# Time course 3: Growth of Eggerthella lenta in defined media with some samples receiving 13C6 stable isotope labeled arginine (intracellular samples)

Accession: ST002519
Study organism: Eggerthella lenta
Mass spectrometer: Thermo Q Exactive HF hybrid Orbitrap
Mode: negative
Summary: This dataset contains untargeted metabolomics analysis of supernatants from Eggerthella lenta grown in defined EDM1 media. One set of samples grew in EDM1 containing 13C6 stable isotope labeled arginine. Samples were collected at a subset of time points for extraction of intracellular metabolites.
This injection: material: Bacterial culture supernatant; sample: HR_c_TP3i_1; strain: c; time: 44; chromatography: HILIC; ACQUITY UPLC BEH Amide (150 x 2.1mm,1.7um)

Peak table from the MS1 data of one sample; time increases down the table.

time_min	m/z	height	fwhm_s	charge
7.49	257.9137	1.5e4	6	-
7.49	207.0513	1.5e4	25	-
7.49	185.9113	1.4e4	19	-
7.50	174.9561	2.7e4	34	-
7.52	115.9439	1.7e5	11	-
7.52	132.8679	8.6e4	11	-
7.52	133.0507	2.9e4	42	-
7.53	115.9257	5.9e4	27	-
7.53	115.9291	3.1e4	4	-
7.53	375.8785	1.7e4	13	-
7.54	240.8710	2.4e4	30	-
7.55	61.9973	1.5e4	4	-
7.56	115.8987	1.4e5	11	-
7.56	144.9571	5.8e4	6	-
7.56	164.9571	4.1e4	16	-
7.56	403.8789	3.0e4	18	-
7.56	328.9043	2.4e4	14	-
7.56	91.0205	2.3e4	9	-
7.56	61.9796	1.8e4	6	-
7.58	184.9160	7.0e4	24	-
7.58	102.9569	5.6e4	23	-
7.58	272.8834	5.0e4	3	-
7.58	119.9470	2.8e4	28	-
7.58	197.9632	2.8e4	4	-
7.58	208.9348	2.1e4	4	-
7.58	104.9539	1.9e4	28	-
7.58	443.8663	1.7e4	5	-
7.59	115.9427	1.1e5	2	1
7.59	172.9580	1.1e5	4	-
7.59	326.9035	8.5e4	5	-
7.59	218.9635	5.1e4	4	-
7.59	371.9014	2.5e4	6	-
7.59	252.9036	2.4e4	5	-
7.59	238.9319	2.2e4	6	-
7.59	332.9226	2.0e4	4	-
7.59	145.0700	1.9e4	71	-
7.59	396.8919	1.8e4	7	-
7.59	254.9268	1.8e4	6	-
7.59	264.9347	1.5e4	10	-
7.59	421.8843	1.3e4	11	-
7.60	129.9758	1.8e5	5	-
7.60	73.0295	6.7e4	15	-
7.60	394.8910	6.5e4	5	-
7.60	306.9196	2.2e4	3	-
7.60	400.9095	2.2e4	3	-
7.60	265.9507	1.4e4	3	-
7.61	98.9396	1.7e5	6	-
7.61	316.0418	3.3e4	6	-
7.62	146.0459	4.4e4	33	-
7.62	248.0542	3.4e4	5	-
7.62	128.0617	2.1e4	37	-
7.62	452.0168	1.8e4	5	-
7.62	164.0354	1.7e4	17	-
7.63	181.9766	1.6e4	8	-
7.63	384.0294	1.5e4	6	-
7.66	725.3755	1.9e4	4	2
7.66	759.3691	1.7e4	3	-
7.67	656.8863	1.9e5	5	1
7.67	724.8738	1.3e5	5	1
7.67	172.0072	6.1e4	6	-
7.67	690.8800	5.5e4	5	-
7.67	860.8495	4.6e4	4	-
7.67	622.8926	2.8e4	5	-
7.67	826.8553	2.3e4	4	-
7.67	894.8427	1.7e4	3	-
7.67	657.3881	1.6e4	4	2
7.68	792.8616	7.8e4	5	1
7.68	758.8675	3.8e4	4	-
7.69	215.9970	9.5e4	6	-
7.69	188.0565	5.2e4	11	1
7.69	260.9944	1.7e4	7	-
7.69	112.9934	1.7e4	5	-
7.71	378.0735	2.7e4	4	-
7.71	184.0592	2.5e4	5	-
7.71	128.0087	1.9e4	16	-
7.71	283.9585	1.6e4	5	-
7.71	184.8899	1.6e4	13	-
7.72	89.0245	1.9e5	11	-
7.72	181.0719	1.7e5	4	1
7.72	113.0081	9.0e4	8	-
7.72	112.9645	6.5e4	6	-
7.72	114.0561	5.7e4	11	-
7.72	198.9943	4.7e4	6	-
7.72	376.0576	4.3e4	4	-
7.72	330.0523	3.6e4	4	-
7.72	227.0774	3.0e4	4	-
7.72	289.9572	2.5e4	5	-
7.72	332.0680	2.2e4	4	-
7.72	286.9576	2.0e4	6	-
7.72	374.0422	1.9e4	3	-
7.72	287.9564	1.8e4	5	-
7.72	84.9908	1.4e4	11	-
7.73	146.9386	1.4e5	3	-
7.73	179.0562	2.5e4	4	-
7.73	225.0618	1.9e4	6	-
7.73	128.0627	1.7e4	14	-
7.74	102.0197	1.8e5	4	-
7.74	113.0066	4.4e4	9	-
7.74	342.8730	2.3e4	7	-
7.74	388.8788	1.8e4	5	-
7.74	401.9260	1.7e4	6	-
7.74	478.8487	1.5e4	10	-
7.74	395.9619	1.4e4	6	-
7.74	374.9069	1.3e4	16	-
7.75	130.0510	1.8e5	8	-
7.75	394.8911	1.4e5	9	1
7.75	174.9263	1.4e5	17	1
7.75	171.9319	5.9e4	40	-
7.75	119.0350	5.6e4	43	-
7.75	112.9992	3.0e4	7	-
7.75	530.8665	2.4e4	8	-
7.75	306.9195	2.3e4	7	-
7.75	238.9319	2.3e4	11	-
7.75	410.8614	2.1e4	7	-
7.75	91.0004	2.1e4	8	-
7.75	117.0432	2.0e4	12	-
7.75	322.9143	1.9e4	5	-
7.75	132.0303	1.6e4	11	-
7.75	147.9470	1.6e4	14	-
7.75	469.9136	1.3e4	7	-
7.76	462.8788	3.7e4	9	-
7.76	333.9386	2.5e4	8	-
7.76	115.0401	2.3e4	11	-
7.76	130.9365	2.0e4	23	-
7.78	118.0510	1.4e5	9	-
7.78	326.9036	1.1e5	17	-
7.78	184.9160	6.6e4	27	-
7.78	100.9528	4.7e4	6	-
7.78	144.9562	4.7e4	10	-
7.78	93.0080	3.7e4	26	-
7.78	98.9069	2.2e4	12	-
7.78	145.9310	1.8e4	28	-
7.78	332.9224	1.7e4	6	-
7.78	262.0022	1.5e4	9	-
7.79	223.9088	1.1e5	27	-
7.79	115.9444	8.3e4	11	1
7.79	197.9633	6.1e4	26	-
7.79	115.9162	3.3e4	24	-
7.79	320.8911	3.0e4	12	-
7.79	264.9347	1.4e4	11	-
7.79	122.0248	1.3e4	8	-
7.80	91.0003	1.8e4	3	-
7.81	115.9168	3.5e4	9	-
7.81	116.9527	2.6e4	17	-
7.81	265.9507	1.6e4	12	-
7.81	254.9268	1.6e4	14	-
7.82	252.9037	2.3e4	24	-
7.82	144.9313	2.0e4	6	-
7.82	225.8977	1.5e4	6	-
7.82	330.8996	1.4e4	17	-
7.84	258.9160	8.8e4	26	-
7.84	118.9242	8.4e4	44	-
7.84	175.0183	6.2e4	3	-
7.84	102.9569	5.3e4	26	-
7.84	219.9920	4.0e4	3	-
7.84	116.9307	3.1e4	9	-
7.84	146.9686	2.1e4	9	-
7.84	396.8917	2.0e4	16	-
7.84	259.9960	1.5e4	3	-
7.85	130.0510	1.6e5	5	-
7.85	236.9531	1.6e4	24	-
7.85	128.0089	1.6e4	16	-
7.85	116.0124	1.4e4	19	-
7.86	115.8971	7.4e4	17	-
7.86	104.9539	1.9e4	25	-
7.87	336.8591	1.4e4	22	-
7.88	90.9870	2.7e4	7	-
7.91	100.9378	2.1e4	4	-
7.91	408.8239	1.9e4	22	-
7.92	115.8984	9.1e4	15	-
7.92	312.8365	5.9e4	20	-
7.92	165.8945	4.5e4	25	-
7.92	260.9163	2.8e4	25	-
7.92	239.9033	2.6e4	24	-
7.92	207.9313	2.2e4	89	-
7.92	192.9114	2.0e4	42	-
7.92	232.9448	1.7e4	26	-
7.93	98.9393	1.6e5	27	-
7.93	130.0510	1.6e5	5	-
7.93	163.8975	1.2e5	25	-
7.93	195.9059	5.8e4	50	-
7.93	200.8590	3.9e4	20	-
7.93	285.9088	3.7e4	25	-
7.93	188.9333	3.6e4	27	-
7.93	328.9041	2.9e4	18	-
7.93	212.9110	2.7e4	19	-
7.93	185.9113	1.9e4	17	-
7.93	472.8343	1.9e4	15	-
7.93	91.0003	1.8e4	9	-
7.93	196.9031	1.8e4	25	-
7.93	146.9338	1.7e4	6	-
7.93	148.9188	1.7e4	23	-
7.93	403.8789	1.5e4	15	-
7.94	136.8917	1.4e5	20	-
7.94	199.9694	2.4e4	4	-
7.94	159.9392	2.0e4	45	-
7.94	164.8976	1.8e4	9	-
7.94	275.8800	1.8e4	10	-
7.94	144.9433	1.5e4	26	-
7.96	192.9289	7.4e4	25	-
7.96	91.0057	4.0e4	4	-
7.96	256.8465	2.7e4	25	-
7.96	137.8919	2.0e4	19	-
7.96	146.9686	1.8e4	3	-
7.96	229.8744	1.5e4	25	-
7.96	160.8422	1.4e4	16	-
7.97	177.9032	1.1e5	27	-
7.97	90.9337	2.4e4	26	-
7.97	90.9889	2.3e4	6	-
7.97	178.9033	2.1e4	27	-
7.97	101.9809	1.4e4	25	-
7.98	134.8652	4.9e4	26	-
7.98	386.8418	2.0e4	20	-
7.98	209.9192	1.3e4	13	-
8.00	61.9970	2.2e4	27	-
8.00	189.9213	1.3e4	26	-
8.03	116.9310	3.3e4	10	-
8.03	91.0071	1.9e4	11	-
8.03	146.9324	1.9e4	20	-
8.03	116.9336	1.4e4	6	-
8.04	154.9657	1.6e5	3	-
8.04	273.8913	7.4e4	25	-
8.04	119.9470	6.0e4	25	-
8.04	215.8769	5.0e4	17	-
8.04	144.8907	4.2e4	8	-
8.04	115.9260	3.3e4	5	-
8.04	233.9709	3.3e4	3	-
8.04	199.8511	3.1e4	20	-
8.04	115.9159	2.9e4	12	-
8.04	224.9086	2.3e4	25	-
8.04	115.9282	1.6e4	13	-
8.04	183.9344	1.6e4	21	-
8.04	147.9630	1.4e4	15	-
8.06	102.9488	4.0e4	29	-
8.06	100.9296	1.7e4	6	-
8.08	264.8822	1.6e4	20	-
8.09	130.0510	1.6e5	13	-
8.09	201.9062	6.7e4	23	-
8.09	229.9012	5.6e4	22	-
8.09	161.9137	5.4e4	17	-
8.09	135.8948	4.9e4	19	-
8.09	294.8311	3.1e4	18	-
8.09	194.9244	2.8e4	25	-
8.09	136.8631	2.3e4	7	-
8.09	367.9069	1.8e4	25	-
8.09	201.9577	1.8e4	7	-
8.09	219.8456	1.8e4	7	-
8.09	189.9317	1.7e4	10	-
8.09	170.8710	1.5e4	9	-
8.09	267.8482	1.5e4	17	-
8.09	121.9046	1.4e4	25	-
8.09	313.8371	1.4e4	21	-
8.09	206.9060	1.4e4	22	-
8.10	213.8799	1.5e5	17	-
8.10	91.0194	5.1e4	4	-
8.10	335.8914	4.8e4	23	-
8.10	207.9187	4.4e4	18	-
8.10	119.9076	4.3e4	26	-
8.10	180.8997	4.1e4	25	-
8.10	116.9512	3.2e4	27	-
8.10	214.8799	2.8e4	14	-
8.10	192.9002	2.7e4	21	-
8.10	132.9002	2.5e4	18	-
8.10	255.8224	2.3e4	8	-
8.10	265.8512	2.2e4	8	-
8.10	325.8625	2.0e4	20	-
8.10	167.8368	1.8e4	6	-
8.10	197.8900	1.7e4	15	-
8.10	136.9099	1.6e4	7	-
8.10	240.9111	1.6e4	12	-
8.10	275.9062	1.5e4	21	-
8.10	274.8912	1.4e4	11	-
8.10	332.8697	1.4e4	22	-
8.11	91.0004	1.9e4	12	-
8.11	155.8657	1.9e4	15	-
8.11	90.9868	1.6e4	4	-
8.11	116.9236	1.3e4	17	-
8.13	257.8195	2.6e4	6	-
8.13	153.8686	2.6e4	8	-
8.13	196.8948	2.5e4	17	-
8.13	169.8340	2.5e4	5	-
8.13	317.8306	1.9e4	10	-
8.13	243.8995	1.7e4	7	-
8.13	349.8676	1.6e4	17	-
8.14	132.8679	7.2e4	26	-
8.14	315.8336	2.2e4	12	-
8.14	187.8612	1.7e4	7	-
8.14	174.8872	1.6e4	45	-
8.15	240.8711	2.2e4	17	-
8.16	285.9635	4.5e4	2	-
8.16	316.9093	2.9e4	9	-
8.17	249.9423	5.3e4	7	-
8.17	212.0192	1.7e4	30	-
8.17	473.0096	1.4e4	5	-
8.19	129.9364	1.8e5	7	-
8.19	254.0260	1.6e5	6	-
8.19	111.0200	1.5e5	71	-
8.19	157.9313	1.3e5	5	-
8.19	409.0794	1.2e5	3	1
8.19	185.9475	1.2e5	5	-
8.19	105.0194	9.6e4	5	-
8.19	238.0100	7.6e4	5	-
8.19	327.0055	7.5e4	5	-
8.19	118.9269	7.3e4	36	-
8.19	189.9403	6.7e4	5	-
8.19	341.0300	4.7e4	4	-
8.19	275.0656	4.4e4	5	-
8.19	207.9471	4.4e4	6	-
8.19	431.0612	4.1e4	4	-
8.19	272.9950	4.0e4	4	-
8.19	326.9665	3.9e4	6	-
8.19	149.0455	3.8e4	5	-
8.19	190.8885	3.6e4	7	-
8.19	293.1762	3.3e4	5	-
8.19	156.9760	3.2e4	4	-
8.19	202.0125	3.1e4	6	-
8.19	359.0163	3.1e4	5	-
8.19	198.9793	3.0e4	5	-
8.19	292.0166	3.0e4	4	-
8.19	288.9366	2.9e4	3	-
8.19	285.9377	2.8e4	4	-
8.19	546.0624	2.8e4	4	-
8.19	325.9565	2.7e4	6	-
8.19	147.0299	2.6e4	5	-
8.19	98.9491	2.5e4	10	-
8.19	181.0927	2.5e4	6	-
8.19	214.0389	2.5e4	4	-
8.19	84.9387	2.4e4	6	-
8.19	184.8898	2.4e4	6	-
8.19	305.9975	2.2e4	7	-
8.19	247.9903	2.1e4	5	-
8.19	358.0085	2.0e4	6	-
8.19	215.9814	1.9e4	5	-
8.19	407.0223	1.8e4	5	-
8.19	192.8905	1.8e4	8	-
8.19	243.9974	1.7e4	7	-
8.19	113.9414	1.7e4	4	-
8.19	293.0293	1.6e4	4	-
8.19	158.9391	1.6e4	19	-
8.19	64.7733	1.5e4	4	-
8.19	189.8891	1.5e4	6	-
8.19	142.9818	1.5e4	16	-
8.20	96.9697	2.1e5	11	-
8.20	89.0245	2.1e5	21	-
8.20	327.0789	1.9e5	5	1
8.20	173.9864	1.4e5	4	-
8.20	72.0091	1.4e5	4	-
8.20	304.9847	1.4e5	4	1
8.20	114.9341	1.4e5	43	-
8.20	240.0209	1.3e5	3	-
8.20	176.0097	1.2e5	6	-
8.20	378.0374	1.1e5	3	-
8.20	257.9690	9.5e4	7	1
8.20	68.9958	9.0e4	16	-
8.20	405.0218	9.0e4	5	-
8.20	119.0479	8.2e4	4	-
8.20	291.0298	8.1e4	4	-
8.20	256.9848	7.5e4	4	-
8.20	203.9368	7.2e4	5	-
8.20	395.0663	6.3e4	5	-
8.20	143.9521	6.1e4	5	-
8.20	478.0751	5.8e4	4	-
8.20	201.9733	5.4e4	5	-
8.20	322.0133	5.2e4	10	-
8.20	262.9736	5.2e4	6	-
8.20	325.9977	4.9e4	4	-
8.20	362.8756	4.2e4	6	-
8.20	178.0068	4.1e4	5	-
8.20	304.0527	3.8e4	3	-
8.20	291.9364	3.7e4	3	-
8.20	216.0280	3.5e4	4	-
8.20	412.0875	3.4e4	3	-
8.20	288.0255	3.1e4	4	-
8.20	267.9529	2.9e4	4	-
8.20	178.0178	2.8e4	3	-
8.20	156.9836	2.7e4	4	-
8.20	130.9365	2.6e4	6	-
8.20	327.9951	2.2e4	3	-
8.20	85.9466	2.1e4	8	-
8.20	271.0161	2.0e4	5	-
8.20	84.0092	1.9e4	5	-
8.20	83.9309	1.9e4	6	-
8.20	212.9735	1.9e4	3	-
8.20	165.0751	1.8e4	16	-
8.20	353.0165	1.8e4	3	-
8.20	165.0191	1.7e4	4	-
8.20	72.9932	1.7e4	7	-
8.20	468.1192	1.7e4	4	-
8.20	427.0038	1.5e4	6	-
8.20	463.0541	1.4e4	5	-
8.21	138.9707	1.7e5	3	-
8.21	186.9340	1.2e5	6	-
8.21	142.9439	5.6e4	5	-
8.21	329.0038	2.6e4	5	-
8.21	480.0755	2.4e4	4	-
8.21	207.1194	2.3e4	3	-
8.21	234.9658	1.8e4	8	-
8.21	354.0246	1.7e4	5	-
8.21	422.0120	1.6e4	5	-
8.21	356.0249	1.5e4	5	-
